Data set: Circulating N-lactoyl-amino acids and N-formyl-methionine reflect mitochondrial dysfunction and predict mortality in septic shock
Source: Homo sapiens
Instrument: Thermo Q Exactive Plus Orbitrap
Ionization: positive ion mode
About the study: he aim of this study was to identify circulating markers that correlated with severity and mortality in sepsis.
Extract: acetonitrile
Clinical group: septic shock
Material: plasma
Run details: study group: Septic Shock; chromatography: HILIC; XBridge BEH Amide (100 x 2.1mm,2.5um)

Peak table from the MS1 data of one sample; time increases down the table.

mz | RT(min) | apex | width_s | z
164.038 | 3.74 | 1.0e5 | 5 | -
370.063 | 3.74 | 9.9e4 | 9 | -
214.107 | 3.74 | 9.8e4 | 6 | -
109.065 | 3.74 | 9.3e4 | 9 | -
173.081 | 3.74 | 9.0e4 | 9 | -
90.055 | 3.74 | 8.6e4 | 19 | -
170.117 | 3.76 | 1.4e6 | 5 | -
125.071 | 3.76 | 1.2e6 | 9 | 1
182.048 | 3.76 | 1.1e6 | 5 | -
123.055 | 3.76 | 1.0e6 | 9 | -
154.086 | 3.76 | 9.8e5 | 5 | -
113.060 | 3.76 | 8.8e5 | 4 | -
144.066 | 3.76 | 7.9e5 | 14 | 1
187.071 | 3.76 | 7.3e5 | 7 | -
351.253 | 3.76 | 7.2e5 | 6 | 1
153.041 | 3.76 | 6.9e5 | 12 | -
333.242 | 3.76 | 6.8e5 | 5 | 1
206.085 | 3.76 | 6.1e5 | 4 | -
188.128 | 3.76 | 5.6e5 | 5 | -
405.129 | 3.76 | 5.3e5 | 11 | 1
114.055 | 3.76 | 5.3e5 | 13 | -
217.064 | 3.76 | 4.9e5 | 5 | -
170.970 | 3.76 | 4.8e5 | 8 | -
337.175 | 3.76 | 4.5e5 | 8 | 1
221.154 | 3.76 | 4.3e5 | 5 | -
204.087 | 3.76 | 4.1e5 | 7 | -
237.148 | 3.76 | 4.0e5 | 7 | -
255.097 | 3.76 | 3.6e5 | 4 | -
527.284 | 3.76 | 3.4e5 | 6 | -
97.076 | 3.76 | 3.3e5 | 8 | -
174.076 | 3.76 | 3.3e5 | 6 | -
262.111 | 3.76 | 3.2e5 | 6 | -
500.285 | 3.76 | 3.1e5 | 6 | 1
239.164 | 3.76 | 3.0e5 | 5 | -
141.066 | 3.76 | 3.0e5 | 11 | -
188.074 | 3.76 | 2.9e5 | 4 | -
423.140 | 3.76 | 2.8e5 | 5 | -
142.123 | 3.76 | 2.6e5 | 4 | -
157.061 | 3.76 | 2.5e5 | 5 | -
170.058 | 3.76 | 2.5e5 | 6 | -
272.185 | 3.76 | 2.5e5 | 11 | -
190.107 | 3.76 | 2.4e5 | 8 | -
217.107 | 3.76 | 2.4e5 | 5 | -
236.095 | 3.76 | 2.4e5 | 4 | -
86.060 | 3.76 | 2.2e5 | 8 | -
235.133 | 3.76 | 2.2e5 | 4 | -
146.081 | 3.76 | 2.2e5 | 17 | -
153.091 | 3.76 | 2.0e5 | 4 | -
303.134 | 3.76 | 1.9e5 | 6 | -
186.076 | 3.76 | 1.9e5 | 8 | -
216.044 | 3.76 | 1.8e5 | 4 | -
338.126 | 3.76 | 1.8e5 | 5 | -
257.174 | 3.76 | 1.7e5 | 5 | -
307.165 | 3.76 | 1.7e5 | 6 | -
107.086 | 3.76 | 1.7e5 | 5 | -
238.107 | 3.76 | 1.7e5 | 7 | -
135.080 | 3.76 | 1.6e5 | 8 | -
96.068 | 3.76 | 1.5e5 | 5 | -
285.221 | 3.76 | 1.5e5 | 5 | -
121.065 | 3.76 | 1.5e5 | 4 | -
100.039 | 3.76 | 1.4e5 | 14 | -
188.092 | 3.76 | 1.3e5 | 6 | -
105.070 | 3.76 | 1.3e5 | 14 | -
303.232 | 3.76 | 1.3e5 | 6 | -
222.097 | 3.76 | 1.2e5 | 7 | -
557.325 | 3.76 | 1.2e5 | 9 | -
217.122 | 3.76 | 1.2e5 | 5 | -
111.044 | 3.76 | 1.2e5 | 18 | -
204.123 | 3.76 | 1.2e5 | 4 | -
141.018 | 3.76 | 1.1e5 | 7 | -
244.100 | 3.76 | 1.1e5 | 5 | -
491.264 | 3.76 | 9.9e4 | 6 | -
184.097 | 3.76 | 9.6e4 | 9 | -
118.050 | 3.76 | 9.5e4 | 8 | -
279.211 | 3.76 | 9.1e4 | 5 | -
128.107 | 3.76 | 8.5e4 | 23 | -
81.070 | 3.76 | 8.3e4 | 20 | -
95.086 | 3.76 | 8.3e4 | 24 | -
183.076 | 3.76 | 8.3e4 | 14 | -
155.070 | 3.76 | 8.0e4 | 30 | -
95.060 | 3.76 | 7.6e4 | 7 | -
109.101 | 3.76 | 7.2e4 | 30 | -
430.295 | 3.78 | 1.4e6 | 6 | 1
271.092 | 3.78 | 1.4e6 | 7 | -
448.305 | 3.78 | 1.4e6 | 6 | 1
483.343 | 3.78 | 9.8e5 | 6 | 1
297.221 | 3.78 | 8.3e5 | 6 | 1
175.071 | 3.78 | 6.8e5 | 7 | -
412.284 | 3.78 | 6.3e5 | 6 | 1
323.171 | 3.78 | 5.8e5 | 11 | 1
254.220 | 3.78 | 5.3e5 | 7 | -
301.118 | 3.78 | 4.9e5 | 12 | -
85.028 | 3.78 | 4.0e5 | 9 | -
197.092 | 3.78 | 3.6e5 | 4 | -
357.075 | 3.78 | 3.0e5 | 5 | -
194.102 | 3.78 | 2.9e5 | 8 | -
364.196 | 3.78 | 2.3e5 | 7 | -
488.298 | 3.78 | 2.3e5 | 10 | -
445.595 | 3.78 | 2.2e5 | 9 | 2
288.134 | 3.78 | 2.2e5 | 5 | -
284.147 | 3.78 | 2.0e5 | 18 | -
269.190 | 3.78 | 1.7e5 | 4 | -
229.155 | 3.78 | 1.5e5 | 5 | -
139.050 | 3.78 | 1.4e5 | 13 | -
287.201 | 3.78 | 1.4e5 | 5 | -
230.102 | 3.78 | 1.2e5 | 5 | -
135.117 | 3.78 | 1.1e5 | 7 | -
160.060 | 3.78 | 1.0e5 | 5 | -
181.043 | 3.78 | 9.9e4 | 5 | -
140.082 | 3.78 | 9.8e4 | 12 | -
454.316 | 3.80 | 5.4e5 | 6 | 1
555.310 | 3.80 | 3.2e5 | 6 | 1
286.140 | 3.80 | 2.8e5 | 7 | -
219.138 | 3.80 | 2.8e5 | 11 | -
187.097 | 3.80 | 1.5e5 | 9 | -
256.224 | 3.80 | 1.5e5 | 7 | -
522.154 | 3.80 | 1.3e5 | 7 | -
153.030 | 3.80 | 6.8e4 | 5 | -
180.102 | 3.82 | 1.2e6 | 7 | 1
128.071 | 3.82 | 1.0e6 | 8 | 1
186.112 | 3.82 | 1.0e6 | 12 | 1
120.044 | 3.82 | 8.8e5 | 5 | -
244.065 | 3.82 | 8.5e5 | 6 | -
252.125 | 3.82 | 8.1e5 | 7 | -
538.149 | 3.82 | 4.8e5 | 8 | 1
124.039 | 3.82 | 3.6e5 | 7 | -
138.055 | 3.82 | 3.2e5 | 7 | -
243.069 | 3.82 | 2.4e5 | 6 | -
374.109 | 3.82 | 2.2e5 | 5 | -
251.128 | 3.82 | 2.0e5 | 8 | -
150.113 | 3.82 | 2.0e5 | 5 | -
132.102 | 3.82 | 2.0e5 | 11 | -
450.176 | 3.82 | 1.8e5 | 6 | -
318.118 | 3.82 | 1.8e5 | 5 | -
356.098 | 3.82 | 1.4e5 | 5 | -
761.302 | 3.82 | 1.4e5 | 9 | -
324.146 | 3.82 | 1.4e5 | 5 | -
314.088 | 3.82 | 1.3e5 | 8 | -
235.098 | 3.82 | 1.2e5 | 6 | -
316.086 | 3.82 | 1.1e5 | 7 | -
221.092 | 3.82 | 1.0e5 | 7 | -
305.149 | 3.82 | 9.5e4 | 6 | -
98.071 | 3.82 | 9.3e4 | 41 | -
317.098 | 3.82 | 7.1e4 | 5 | -
146.980 | 3.82 | 6.7e4 | 27 | -
479.230 | 3.82 | 6.6e4 | 10 | -
146.027 | 3.83 | 8.2e5 | 8 | -
531.310 | 3.83 | 7.0e5 | 6 | 1
299.139 | 3.83 | 5.7e5 | 14 | 1
274.119 | 3.83 | 5.1e5 | 6 | 1
453.150 | 3.83 | 4.0e5 | 6 | -
253.109 | 3.83 | 2.4e5 | 5 | -
270.135 | 3.83 | 2.2e5 | 6 | -
251.075 | 3.83 | 2.1e5 | 8 | -
475.171 | 3.83 | 1.5e5 | 12 | -
196.083 | 3.83 | 1.4e5 | 7 | -
229.118 | 3.83 | 1.3e5 | 5 | -
264.054 | 3.83 | 1.2e5 | 5 | -
484.244 | 3.83 | 1.1e5 | 7 | -
231.134 | 3.83 | 9.9e4 | 6 | -
528.317 | 3.85 | 6.5e5 | 6 | 1
146.118 | 3.85 | 5.0e5 | 8 | -
269.138 | 3.85 | 4.7e5 | 6 | -
118.065 | 3.85 | 4.0e5 | 5 | -
444.223 | 3.85 | 2.2e5 | 7 | -
299.237 | 3.85 | 1.9e5 | 5 | -
167.045 | 3.85 | 1.1e5 | 5 | -
212.113 | 3.85 | 1.1e5 | 6 | -
201.051 | 3.85 | 1.0e5 | 8 | -
180.087 | 3.85 | 8.9e4 | 7 | -
570.321 | 3.85 | 8.3e4 | 5 | -
256.215 | 3.85 | 7.7e4 | 6 | -
281.186 | 3.85 | 7.2e4 | 7 | -
122.081 | 3.87 | 1.4e6 | 10 | 1
298.115 | 3.87 | 1.2e6 | 5 | -
134.060 | 3.87 | 1.1e6 | 5 | -
206.118 | 3.87 | 6.3e5 | 8 | 1
166.072 | 3.87 | 6.3e5 | 6 | -
80.948 | 3.87 | 6.1e5 | 14 | -
346.064 | 3.87 | 5.6e5 | 6 | -
535.288 | 3.87 | 4.4e5 | 5 | 1
302.196 | 3.87 | 3.6e5 | 18 | -
530.333 | 3.87 | 3.2e5 | 6 | -
360.069 | 3.87 | 3.0e5 | 5 | -
143.107 | 3.87 | 2.7e5 | 5 | -
337.142 | 3.87 | 2.6e5 | 11 | -
82.945 | 3.87 | 2.6e5 | 12 | -
533.272 | 3.87 | 2.5e5 | 5 | -
513.299 | 3.87 | 2.4e5 | 5 | -
631.803 | 3.87 | 2.4e5 | 5 | -
309.133 | 3.87 | 2.2e5 | 4 | -
249.021 | 3.87 | 2.2e5 | 5 | -
549.266 | 3.87 | 2.0e5 | 11 | 1
96.922 | 3.87 | 2.0e5 | 12 | -
138.043 | 3.87 | 1.9e5 | 6 | -
602.383 | 3.87 | 1.8e5 | 5 | -
535.247 | 3.87 | 1.7e5 | 6 | 1
217.068 | 3.87 | 1.7e5 | 5 | -
327.141 | 3.87 | 1.6e5 | 6 | -
301.253 | 3.87 | 1.4e5 | 5 | -
477.285 | 3.87 | 1.2e5 | 5 | -
310.165 | 3.87 | 1.2e5 | 5 | -
89.035 | 3.87 | 1.2e5 | 12 | -
553.294 | 3.87 | 1.2e5 | 5 | -
408.179 | 3.87 | 1.2e5 | 8 | -
175.108 | 3.87 | 1.1e5 | 8 | -
142.061 | 3.87 | 8.6e4 | 29 | -
246.157 | 3.87 | 8.2e4 | 7 | -
129.102 | 3.87 | 8.1e4 | 10 | -
646.416 | 3.87 | 7.9e4 | 5 | -
510.279 | 3.87 | 7.6e4 | 7 | -
198.862 | 3.87 | 7.6e4 | 11 | -
178.053 | 3.87 | 7.6e4 | 8 | -
288.119 | 3.87 | 7.5e4 | 5 | -
173.129 | 3.87 | 7.5e4 | 10 | -
196.865 | 3.87 | 7.4e4 | 11 | -
256.821 | 3.87 | 7.1e4 | 7 | -
245.096 | 3.90 | 9.4e5 | 6 | 1
291.070 | 3.90 | 8.0e5 | 6 | 1
287.100 | 3.90 | 5.1e5 | 12 | -
307.044 | 3.90 | 3.2e5 | 6 | -
529.294 | 3.90 | 3.0e5 | 6 | 1
263.139 | 3.90 | 2.9e5 | 6 | -
217.155 | 3.90 | 2.5e5 | 5 | -
164.092 | 3.90 | 2.4e5 | 10 | -
189.087 | 3.90 | 2.2e5 | 6 | -
268.104 | 3.90 | 2.2e5 | 8 | -
170.081 | 3.90 | 1.6e5 | 10 | -
172.072 | 3.90 | 1.5e5 | 11 | -
190.053 | 3.90 | 1.4e5 | 5 | -
274.165 | 3.90 | 1.4e5 | 8 | -
203.081 | 3.90 | 1.2e5 | 11 | -
343.006 | 3.90 | 8.5e4 | 7 | -
138.906 | 3.90 | 7.6e4 | 10 | -
270.170 | 3.90 | 7.0e4 | 5 | -
194.079 | 3.90 | 6.4e4 | 19 | -
263.103 | 3.92 | 1.1e6 | 8 | 1
168.066 | 3.92 | 6.7e5 | 6 | -
171.063 | 3.92 | 3.1e5 | 5 | -
148.097 | 3.92 | 2.6e5 | 5 | -
248.075 | 3.92 | 1.9e5 | 8 | -
376.269 | 3.92 | 1.5e5 | 8 | -
134.027 | 3.92 | 1.2e5 | 5 | -
320.097 | 3.92 | 1.1e5 | 5 | -
630.385 | 3.92 | 9.8e4 | 5 | -
265.140 | 3.92 | 6.6e4 | 10 | -
285.085 | 3.94 | 6.8e5 | 6 | 1
152.071 | 3.94 | 6.5e5 | 6 | 1
219.084 | 3.94 | 6.1e5 | 8 | 1
313.101 | 3.94 | 2.0e5 | 8 | -
300.181 | 3.94 | 1.6e5 | 10 | -
172.133 | 3.94 | 1.3e5 | 9 | -
321.156 | 3.94 | 1.2e5 | 6 | -
290.086 | 3.94 | 1.0e5 | 6 | -
362.081 | 3.94 | 1.0e5 | 4 | -
211.069 | 3.94 | 9.7e4 | 12 | -
237.087 | 3.94 | 9.2e4 | 5 | -
162.076 | 3.94 | 8.0e4 | 21 | -
571.249 | 3.94 | 7.3e4 | 6 | -
301.059 | 3.94 | 7.2e4 | 5 | -
543.346 | 3.94 | 6.7e4 | 10 | -
223.108 | 3.94 | 6.4e4 | 5 | -
501.263 | 3.96 | 3.9e5 | 6 | 1
75.055 | 3.96 | 2.0e5 | 45 | -
162.112 | 3.96 | 2.0e5 | 8 | -
224.074 | 3.96 | 1.6e5 | 8 | -
236.998 | 3.96 | 1.1e5 | 10 | -
568.348 | 3.96 | 9.0e4 | 5 | -
150.091 | 3.96 | 6.8e4 | 6 | -
100.076 | 3.98 | 7.7e5 | 5 | -
174.113 | 3.98 | 5.4e5 | 5 | -
183.069 | 3.98 | 3.6e5 | 11 | -
104.992 | 3.98 | 2.5e5 | 12 | -
238.071 | 3.98 | 2.2e5 | 6 | -
205.051 | 3.98 | 2.1e5 | 6 | -
158.027 | 3.98 | 1.7e5 | 5 | -
505.294 | 3.98 | 1.6e5 | 6 | -
196.094 | 3.98 | 1.5e5 | 5 | -
275.106 | 3.98 | 1.0e5 | 18 | -
297.088 | 3.98 | 9.7e4 | 6 | -
474.322 | 3.98 | 8.4e4 | 8 | -
160.133 | 4.00 | 3.0e5 | 7 | -
73.076 | 4.00 | 1.7e5 | 6 | -
509.289 | 4.00 | 1.4e5 | 5 | -
325.176 | 4.00 | 1.2e5 | 7 | -
290.196 | 4.00 | 1.2e5 | 9 | -
347.158 | 4.00 | 6.6e4 | 9 | -
157.047 | 4.02 | 8.2e5 | 6 | -
542.289 | 4.02 | 6.6e5 | 6 | 1
118.065 | 4.02 | 4.7e5 | 4 | -
522.154 | 4.02 | 4.6e5 | 6 | 1
574.352 | 4.02 | 1.0e5 | 7 | -
200.997 | 4.02 | 6.9e4 | 11 | -
476.337 | 4.04 | 1.3e6 | 9 | 1
264.070 | 4.04 | 6.3e5 | 6 | -
157.076 | 4.04 | 5.1e5 | 6 | -
100.112 | 4.04 | 3.9e5 | 22 | -
492.143 | 4.04 | 3.6e5 | 6 | -
175.086 | 4.04 | 2.7e5 | 6 | -
242.088 | 4.04 | 2.1e5 | 7 | -
265.035 | 4.04 | 2.0e5 | 5 | -
199.001 | 4.04 | 1.9e5 | 14 | -
158.084 | 4.04 | 1.6e5 | 5 | -
176.038 | 4.04 | 1.5e5 | 7 | -
589.301 | 4.04 | 9.6e4 | 5 | -
180.052 | 4.04 | 8.2e4 | 5 | -
132.081 | 4.06 | 1.0e6 | 7 | 1
206.095 | 4.06 | 6.8e5 | 6 | -
431.169 | 4.06 | 5.2e5 | 6 | -
114.091 | 4.06 | 5.0e5 | 56 | -
344.102 | 4.06 | 3.5e5 | 5 | -
390.121 | 4.06 | 2.8e5 | 6 | -
117.057 | 4.06 | 2.8e5 | 5 | -
517.331 | 4.06 | 2.7e5 | 7 | 1
115.054 | 4.06 | 2.5e5 | 4 | -
138.055 | 4.06 | 2.2e5 | 8 | -
353.171 | 4.06 | 2.2e5 | 6 | -
462.197 | 4.06 | 2.2e5 | 5 | -
189.068 | 4.06 | 2.1e5 | 8 | -
176.128 | 4.06 | 1.8e5 | 9 | -
221.092 | 4.06 | 1.7e5 | 4 | -
219.076 | 4.06 | 1.4e5 | 5 | -
380.256 | 4.06 | 1.0e5 | 19 | -
346.222 | 4.06 | 7.0e4 | 6 | -
395.195 | 4.06 | 6.8e4 | 10 | -
144.081 | 4.08 | 1.5e6 | 8 | 1
560.306 | 4.08 | 1.3e6 | 5 | -
257.099 | 4.08 | 1.0e6 | 6 | -
91.054 | 4.08 | 9.1e5 | 4 | 1
130.065 | 4.08 | 7.5e5 | 6 | -
565.261 | 4.08 | 6.8e5 | 5 | 1
170.060 | 4.08 | 5.3e5 | 7 | -
526.301 | 4.08 | 5.2e5 | 5 | 1
180.102 | 4.08 | 5.1e5 | 8 | -
279.081 | 4.08 | 4.3e5 | 5 | -
475.133 | 4.08 | 3.5e5 | 7 | -
759.285 | 4.08 | 3.3e5 | 6 | 1
611.344 | 4.08 | 2.7e5 | 7 | -
507.273 | 4.08 | 2.3e5 | 7 | -
195.063 | 4.08 | 2.2e5 | 4 | -
321.181 | 4.08 | 2.1e5 | 6 | -
337.142 | 4.08 | 2.0e5 | 21 | -
142.065 | 4.08 | 1.9e5 | 6 | -
314.149 | 4.08 | 1.7e5 | 12 | -
291.031 | 4.08 | 1.7e5 | 7 | -
758.568 | 4.08 | 1.5e5 | 13 | -
220.108 | 4.08 | 1.5e5 | 12 | -
503.278 | 4.08 | 1.4e5 | 5 | -
467.152 | 4.08 | 1.3e5 | 5 | -
176.139 | 4.08 | 1.1e5 | 12 | -
115.039 | 4.08 | 1.0e5 | 6 | -
97.028 | 4.08 | 9.4e4 | 7 | -
607.311 | 4.08 | 9.1e4 | 12 | -
156.077 | 4.08 | 8.4e4 | 28 | -
97.040 | 4.08 | 6.8e4 | 59 | -
144.102 | 4.10 | 7.5e5 | 7 | -
453.151 | 4.10 | 7.0e5 | 7 | 1
207.113 | 4.10 | 5.6e5 | 7 | -
93.070 | 4.10 | 4.4e5 | 7 | -
126.012 | 4.10 | 4.4e5 | 5 | -
609.328 | 4.10 | 4.3e5 | 6 | 1
229.155 | 4.10 | 4.2e5 | 22 | -
303.170 | 4.10 | 3.7e5 | 8 | 1
260.047 | 4.10 | 3.1e5 | 6 | -
164.924 | 4.10 | 2.9e5 | 6 | -
515.315 | 4.10 | 2.9e5 | 6 | -
85.028 | 4.10 | 2.1e5 | 6 | -
317.102 | 4.10 | 1.8e5 | 5 | -
104.062 | 4.10 | 1.8e5 | 7 | -
144.982 | 4.10 | 1.7e5 | 43 | -
760.583 | 4.10 | 1.5e5 | 9 | -
657.312 | 4.10 | 1.5e5 | 7 | -
282.027 | 4.10 | 1.4e5 | 6 | -
617.330 | 4.10 | 1.4e5 | 10 | -
306.189 | 4.10 | 1.3e5 | 12 | -
268.104 | 4.10 | 1.2e5 | 7 | -
478.216 | 4.10 | 1.2e5 | 10 | -
625.323 | 4.10 | 1.1e5 | 9 | -
570.320 | 4.10 | 1.0e5 | 7 | -
116.082 | 4.10 | 9.5e4 | 13 | -
78.046 | 4.10 | 8.6e4 | 5 | -
98.096 | 4.10 | 7.7e4 | 6 | -
781.268 | 4.10 | 7.7e4 | 8 | -
417.165 | 4.10 | 6.9e4 | 10 | -
190.086 | 4.12 | 1.1e6 | 7 | -
210.050 | 4.12 | 1.0e6 | 9 | -
121.078 | 4.12 | 6.8e5 | 7 | -
77.038 | 4.12 | 6.8e5 | 7 | -
890.015 | 4.12 | 6.6e5 | 6 | 1
158.117 | 4.12 | 4.6e5 | 7 | -
148.076 | 4.12 | 3.5e5 | 7 | -
115.075 | 4.12 | 3.5e5 | 8 | -
426.284 | 4.12 | 3.3e5 | 6 | -
121.065 | 4.12 | 3.0e5 | 6 | -
167.260 | 4.12 | 3.0e5 | 5 | -
74.024 | 4.12 | 2.9e5 | 9 | -
74.071 | 4.12 | 2.8e5 | 7 | -
105.070 | 4.12 | 2.7e5 | 7 | -
264.126 | 4.12 | 2.4e5 | 7 | -
413.182 | 4.12 | 2.3e5 | 5 | -
